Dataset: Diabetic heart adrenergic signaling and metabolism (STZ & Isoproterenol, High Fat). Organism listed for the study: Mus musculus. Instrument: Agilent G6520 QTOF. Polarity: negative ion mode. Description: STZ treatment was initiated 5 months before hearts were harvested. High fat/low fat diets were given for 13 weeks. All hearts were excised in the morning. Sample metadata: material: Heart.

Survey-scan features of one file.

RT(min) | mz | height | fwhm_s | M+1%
3.53 | 367.224 | 1.3e3 | 53 | -
3.71 | 248.959 | 1.7e3 | 227 | -
3.76 | 177.030 | 1.6e3 | 216 | -
3.82 | 249.022 | 1.5e3 | 31 | -
3.96 | 233.028 | 1.9e3 | 9 | -
4.04 | 255.219 | 6.5e3 | 35 | -
4.06 | 599.206 | 1.3e3 | 343 | -
4.06 | 465.104 | 1.3e3 | 7 | -
4.09 | 256.223 | 1.7e3 | 18 | -
4.09 | 248.957 | 1.6e3 | 8 | -
4.19 | 227.188 | 1.6e3 | 18 | -
4.22 | 284.252 | 1.8e3 | 38 | -
4.27 | 325.013 | 2.5e3 | 332 | -
4.27 | 465.117 | 1.3e3 | 15 | -
4.29 | 283.249 | 8.2e3 | 40 | -
4.36 | 249.025 | 1.5e3 | 13 | -
4.45 | 193.043 | 1.3e3 | 119 | -
4.49 | 233.029 | 2.1e3 | 100 | -
4.60 | 274.037 | 1.5e3 | 328 | -
4.60 | 637.181 | 1.4e3 | 54 | -
4.62 | 285.084 | 2.5e3 | 124 | -
4.67 | 248.959 | 1.7e3 | 89 | -
4.85 | 286.893 | 1.4e3 | 23 | -
4.90 | 249.023 | 1.8e3 | 118 | -
4.94 | 210.919 | 1.3e3 | 248 | -
5.20 | 159.835 | 1.6e3 | 181 | -
5.20 | 345.073 | 1.4e3 | 72 | -
5.27 | 233.030 | 2.1e3 | 52 | -
5.32 | 116.920 | 1.4e3 | 153 | -
5.40 | 465.113 | 1.4e3 | 16 | -
5.76 | 465.109 | 1.4e3 | 10 | -
5.78 | 289.045 | 2.3e3 | 59 | -
5.78 | 389.289 | 1.4e3 | 167 | -
5.80 | 248.960 | 1.6e3 | 34 | -
5.98 | 637.180 | 1.6e3 | 70 | -
6.01 | 959.934 | 1.6e3 | 281 | -
6.08 | 367.225 | 1.3e3 | 128 | -
6.08 | 193.042 | 1.3e3 | 84 | -
6.15 | 233.027 | 2.1e3 | 30 | -
6.20 | 367.224 | 1.3e3 | 43 | -
